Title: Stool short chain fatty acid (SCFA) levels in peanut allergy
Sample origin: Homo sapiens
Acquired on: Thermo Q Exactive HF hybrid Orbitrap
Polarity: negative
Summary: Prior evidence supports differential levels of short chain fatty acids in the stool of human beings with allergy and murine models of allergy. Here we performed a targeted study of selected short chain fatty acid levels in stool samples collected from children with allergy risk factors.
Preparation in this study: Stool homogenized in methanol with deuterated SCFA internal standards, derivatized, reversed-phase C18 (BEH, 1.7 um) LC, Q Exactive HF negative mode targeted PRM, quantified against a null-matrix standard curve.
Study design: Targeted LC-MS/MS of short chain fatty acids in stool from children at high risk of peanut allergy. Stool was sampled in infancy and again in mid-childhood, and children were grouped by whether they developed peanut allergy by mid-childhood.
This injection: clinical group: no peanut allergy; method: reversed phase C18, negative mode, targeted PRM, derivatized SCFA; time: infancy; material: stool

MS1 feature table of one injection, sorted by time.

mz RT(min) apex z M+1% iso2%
216.132 8.99 1.3e4 - - -
169.050 8.99 7.3e3 - - -
380.108 8.99 6.9e3 - - -
411.038 8.99 6.1e3 - - -
339.912 8.99 7.2e3 - - -
344.145 9.00 9.0e3 - - -
324.909 9.00 8.2e3 - - -
323.910 9.00 6.3e3 - - -
304.089 9.00 5.7e3 - - -
283.914 9.00 1.5e4 - - -
259.920 9.00 7.8e3 - - -
377.219 9.00 7.0e3 - - -
341.126 9.00 6.9e3 - - -
174.914 9.00 2.1e4 - - -
235.861 9.00 1.6e4 - - -
180.929 9.00 1.0e4 - - -
180.812 9.00 9.1e3 - - -
297.993 9.00 7.6e3 - - -
244.940 9.00 7.0e3 - - -
159.102 9.01 1.1e4 - - -
207.878 9.01 5.7e3 - - -
327.907 9.01 5.1e3 - - -
173.118 9.02 7.7e3 - - -
266.910 9.02 6.1e3 - - -
235.995 9.02 6.0e3 - - -
237.908 9.02 5.4e3 - - -
457.204 9.03 7.1e3 - - -
166.907 9.03 2.1e4 - - -
232.764 9.03 8.9e3 - - -
165.931 9.03 5.9e3 - - -
400.910 9.03 5.1e3 - - -
354.898 9.03 5.1e3 - - -
197.889 9.04 7.6e3 - - -
169.086 9.04 5.7e3 - - -
165.019 9.04 5.5e3 - - -
151.039 9.04 1.4e4 - - -
189.858 9.04 5.5e3 - - -
174.997 9.05 2.1e4 - - -
235.991 9.05 1.6e4 - - -
207.984 9.05 6.6e3 - - -
369.861 9.06 1.1e4 - - -
226.900 9.06 6.2e3 - - -
339.911 9.06 7.6e3 - - -
267.887 9.06 6.0e3 - - -
281.003 9.07 7.5e3 - - -
177.952 9.07 5.5e3 - - -
208.073 9.07 5.2e3 - - -
174.913 9.09 1.7e4 - - -
187.873 9.09 6.2e3 - - -
295.882 9.09 7.2e3 - - -
296.891 9.09 6.9e3 - - -
390.875 9.09 6.7e3 - - -
354.896 9.09 5.5e3 - - -
168.905 9.10 6.7e3 - - -
322.905 9.10 5.2e3 - - -
174.915 9.10 1.7e4 - - -
202.961 9.10 5.6e3 - - -
185.118 9.10 5.1e3 - - -
218.970 9.11 9.0e3 - - -
329.194 9.11 6.8e3 - - -
438.875 9.11 5.6e3 - - -
359.154 9.12 9.1e3 - - -
282.954 9.12 7.9e3 - - -
366.931 9.12 6.4e3 - - -
294.986 9.12 9.4e3 - - -
291.167 9.12 7.1e3 - - -
225.916 9.12 6.3e3 - - -
442.149 9.12 2.8e4 1 24 -
209.085 9.12 1.4e4 - - -
246.158 9.12 8.6e3 - - -
339.912 9.13 9.2e3 - - -
464.879 9.13 5.7e3 - - -
395.909 9.13 1.1e4 - - -
489.830 9.13 6.6e3 - - -
156.895 9.13 5.4e3 - - -
284.932 9.13 5.3e3 - - -
332.923 9.14 8.7e3 - - -
196.922 9.14 7.9e3 - - -
307.150 9.14 7.2e3 - - -
180.813 9.14 7.1e3 - - -
300.920 9.14 6.6e3 - - -
243.148 9.14 1.0e4 - - -
261.063 9.14 7.2e3 - - -
407.281 9.15 2.5e4 1 24 -
174.914 9.15 1.9e4 - - -
475.269 9.15 1.4e4 1 39 -
182.900 9.15 7.2e3 - - -
183.913 9.15 6.0e3 - - -
391.889 9.15 5.5e3 - - -
183.927 9.15 5.3e3 - - -
411.882 9.15 5.2e3 - - -
235.861 9.15 1.5e4 - - -
444.100 9.15 1.4e4 - - -
207.877 9.15 5.5e3 - - -
324.176 9.15 1.7e4 - - -
189.053 9.15 5.6e3 - - -
255.822 9.15 5.3e3 - - -
165.931 9.16 6.3e3 - - -
350.859 9.17 1.0e4 - - -
312.173 9.17 6.7e3 - - -
